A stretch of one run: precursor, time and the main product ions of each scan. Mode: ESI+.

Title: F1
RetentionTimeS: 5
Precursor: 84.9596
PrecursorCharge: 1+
mz_array: [72.1794]
intensity_array: [100.0]

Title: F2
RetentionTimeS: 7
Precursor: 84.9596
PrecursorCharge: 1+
mz_array: [60.9844,67.9351,67.9822,84.9597]
intensity_array: [11.5,100.0,4.8,19.8]

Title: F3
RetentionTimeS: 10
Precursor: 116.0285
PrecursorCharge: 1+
mz_array: [60.9855,70.0637,71.9296,72.0022,72.9364,74.9304,86.0185,100.9292,101.9693,102.0322]
intensity_array: [71.7,53.1,65.5,4.1,100.0,15.6,24.0,19.2,16.5,34.5]

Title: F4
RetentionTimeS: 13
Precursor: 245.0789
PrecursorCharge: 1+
mz_array: [84.9575,117.9593,128.8747,141.9199,175.8631,175.9223,185.9101,187.9079,188.9034,227.8779]
intensity_array: [50.7,95.8,82.4,85.9,25.7,64.1,72.0,100.0,95.2,67.0]

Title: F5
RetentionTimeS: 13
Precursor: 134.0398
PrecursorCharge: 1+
mz_array: [60.9857,61.0214,62.9818,68.9982,75.0023,92.9049,92.9406,93.0124,118.9190]
intensity_array: [100.0,3.4,37.4,35.2,48.4,34.7,3.4,30.9,21.3]

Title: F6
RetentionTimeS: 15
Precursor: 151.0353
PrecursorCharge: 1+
mz_array: [66.0189,67.9440,68.9821,69.0103,82.0125,104.9576,110.0081,120.9527,123.9737,132.9040]
intensity_array: [22.4,21.2,100.0,6.2,12.5,13.0,11.4,10.6,4.7,10.2]

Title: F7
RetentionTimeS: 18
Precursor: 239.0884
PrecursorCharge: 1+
mz_array: [97.9613,151.9258,154.0698,156.8970,172.8659,180.9172,191.9352,216.0752,221.0708,221.9269]
intensity_array: [45.4,57.9,72.3,89.1,64.9,48.8,100.0,26.4,33.7,78.2]

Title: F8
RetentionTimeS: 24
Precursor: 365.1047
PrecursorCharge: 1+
mz_array: [84.9576,203.0549,213.8588,239.8425,258.7723,287.7955,293.8231,303.7953,308.7075,365.1035]
intensity_array: [42.0,100.0,56.5,29.6,27.3,32.5,26.8,25.5,23.4,20.6]

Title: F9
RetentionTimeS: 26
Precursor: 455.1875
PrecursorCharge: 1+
mz_array: [136.0624,136.1252,267.3272,342.8317,342.8832,393.2269,412.0229,423.2378,423.3297,429.2077]
intensity_array: [70.1,3.8,3.5,41.9,3.0,100.0,10.5,11.6,6.2,61.2]

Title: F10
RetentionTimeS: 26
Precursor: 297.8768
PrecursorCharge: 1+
mz_array: [60.0443,60.0668,136.0606,137.1717,148.9108,189.8643,191.8646]
intensity_array: [64.9,9.0,100.0,12.6,79.9,9.1,39.2]

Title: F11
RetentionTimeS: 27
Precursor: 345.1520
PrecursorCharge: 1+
mz_array: [109.9830,110.0262,234.8413,240.8717,248.8203,259.8042,265.8044,283.8806,287.8034,310.8774]
intensity_array: [81.6,12.4,66.7,19.9,77.0,31.0,37.2,20.7,47.8,100.0]

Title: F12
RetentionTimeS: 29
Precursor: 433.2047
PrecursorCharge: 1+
mz_array: [123.0118,173.0782,261.1320,336.8547,340.7983,356.7745,361.2218,380.8369,398.7989,415.8322]
intensity_array: [89.5,42.9,100.0,38.8,68.6,24.9,67.5,65.1,23.1,25.6]

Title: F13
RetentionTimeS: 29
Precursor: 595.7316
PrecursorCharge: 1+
mz_array: [83.9998,230.2465,425.8269,515.3901,541.9308,542.6260,553.6851,560.1191,560.9338,580.5714]
intensity_array: [59.5,40.9,100.0,77.8,34.8,52.0,70.6,60.7,63.4,52.4]

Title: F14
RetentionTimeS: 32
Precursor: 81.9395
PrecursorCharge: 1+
mz_array: [63.4848,63.5261,81.9376]
intensity_array: [100.0,3.6,31.7]

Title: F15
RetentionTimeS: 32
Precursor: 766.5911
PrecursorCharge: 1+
mz_array: [679.0059,690.6686,692.6490,705.6152,706.0134,714.5521,731.6676,733.6273,748.5475,749.5104]
intensity_array: [28.0,57.5,81.1,38.3,70.3,47.1,100.0,58.6,35.0,46.5]

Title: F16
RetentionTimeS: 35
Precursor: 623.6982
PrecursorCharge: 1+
mz_array: [80.9461,106.9505,262.2340,443.3593,526.0401,532.2485,554.1463,556.6317,559.1415,564.8118]
intensity_array: [50.6,100.0,25.9,36.2,23.6,85.6,36.3,20.5,74.4,48.1]

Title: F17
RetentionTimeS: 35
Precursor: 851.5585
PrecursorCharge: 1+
mz_array: [73.8828,623.8625,639.0603,718.0925,732.6544,782.0845,789.6470,791.6122,805.6124,839.3038]
intensity_array: [7.3,100.0,10.4,8.7,26.4,8.0,19.9,9.9,16.1,10.0]

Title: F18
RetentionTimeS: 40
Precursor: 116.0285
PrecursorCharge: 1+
mz_array: [70.0645,70.9419,71.9280,71.9601,72.9368,72.9812,72.9945,75.0032,75.0630,75.0722]
intensity_array: [68.9,54.2,55.4,5.4,100.0,20.6,3.8,46.0,13.3,4.5]

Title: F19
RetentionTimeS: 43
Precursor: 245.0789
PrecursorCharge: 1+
mz_array: [88.0753,114.0908,114.1172,147.9104,183.9144,198.9263,209.8719,209.8867,217.7559,231.8546]
intensity_array: [81.8,76.2,9.4,100.0,31.1,26.5,37.2,11.6,9.2,11.6]

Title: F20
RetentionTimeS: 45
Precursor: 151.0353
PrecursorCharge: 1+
mz_array: [66.0193,66.0442,67.0200,68.9812,70.9798,104.9565]
intensity_array: [27.3,3.1,37.8,100.0,17.6,7.1]

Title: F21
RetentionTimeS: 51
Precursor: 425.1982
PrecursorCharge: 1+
mz_array: [143.9500,177.0967,206.0782,218.8453,221.1249,246.1191,263.1487,264.1488,385.7717,425.1965]
intensity_array: [12.0,26.5,14.0,12.6,22.0,22.9,100.0,17.9,13.6,83.1]

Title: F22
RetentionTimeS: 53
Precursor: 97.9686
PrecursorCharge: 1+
mz_array: [62.9610,62.9967,69.9475,70.0348,71.0488,71.0845,83.0355,83.0749]
intensity_array: [100.0,5.1,7.4,12.1,70.8,5.7,70.0,5.3]

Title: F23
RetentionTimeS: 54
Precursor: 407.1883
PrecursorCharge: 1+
mz_array: [263.1433,268.0997,294.3631,306.7607,349.7888,363.8078,365.1605,365.9113,390.1609,407.1915]
intensity_array: [60.5,64.6,66.9,21.8,26.7,19.5,26.0,26.1,21.6,100.0]

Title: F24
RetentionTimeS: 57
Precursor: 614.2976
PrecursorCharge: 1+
mz_array: [158.9643,221.1174,334.9164,343.8766,567.2458,582.2732,583.2739,596.2824,608.2750,614.2979]
intensity_array: [5.9,8.4,6.3,7.0,5.4,100.0,26.4,33.6,7.0,30.6]

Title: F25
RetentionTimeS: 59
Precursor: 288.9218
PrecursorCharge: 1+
mz_array: [90.9774,91.0163,112.0725,119.0268,132.9845,144.9861,164.9257,204.0984,263.1471,265.2488]
intensity_array: [100.0,4.3,15.6,13.9,19.8,12.4,22.6,3.2,25.8,4.1]

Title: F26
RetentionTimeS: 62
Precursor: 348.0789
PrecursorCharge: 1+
mz_array: [81.8751,104.1064,221.0152,280.0872,281.0901]
intensity_array: [3.7,100.0,82.6,13.9,6.9]

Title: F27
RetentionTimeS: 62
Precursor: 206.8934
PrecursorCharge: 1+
mz_array: [80.9477,81.0430,136.9637]
intensity_array: [100.0,8.1,4.7]

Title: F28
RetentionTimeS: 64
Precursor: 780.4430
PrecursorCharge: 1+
mz_array: [77.0104,256.8144,358.3952,428.6974,548.6130,604.5717,607.1490,664.5234,666.5115,720.4833]
intensity_array: [22.5,33.4,33.2,19.8,100.0,79.1,27.9,80.2,40.2,38.5]

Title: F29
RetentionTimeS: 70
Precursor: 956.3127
mz_array: [75.0303,82.9440,298.8748,546.6229,664.5196,724.5465,780.4390,782.0356,782.4396,784.4365]
intensity_array: [24.7,29.7,39.3,48.8,47.5,53.2,100.0,20.8,98.0,70.6]

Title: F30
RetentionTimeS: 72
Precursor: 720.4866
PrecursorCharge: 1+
mz_array: [370.7415,372.7385,428.7003,430.6934,488.6637,544.6035,544.6378,546.6146,579.2836,606.5676]
intensity_array: [75.1,64.4,54.2,100.0,38.4,52.2,23.9,34.8,42.0,58.0]

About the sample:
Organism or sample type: Homo sapiens
Mass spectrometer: 6540 Q-TOF LC/MS
Time: 16 h
Material: MAIT cells (CD161+ TCR Va7.2+), intracellular extract
Treatment: unstimulated control
Project: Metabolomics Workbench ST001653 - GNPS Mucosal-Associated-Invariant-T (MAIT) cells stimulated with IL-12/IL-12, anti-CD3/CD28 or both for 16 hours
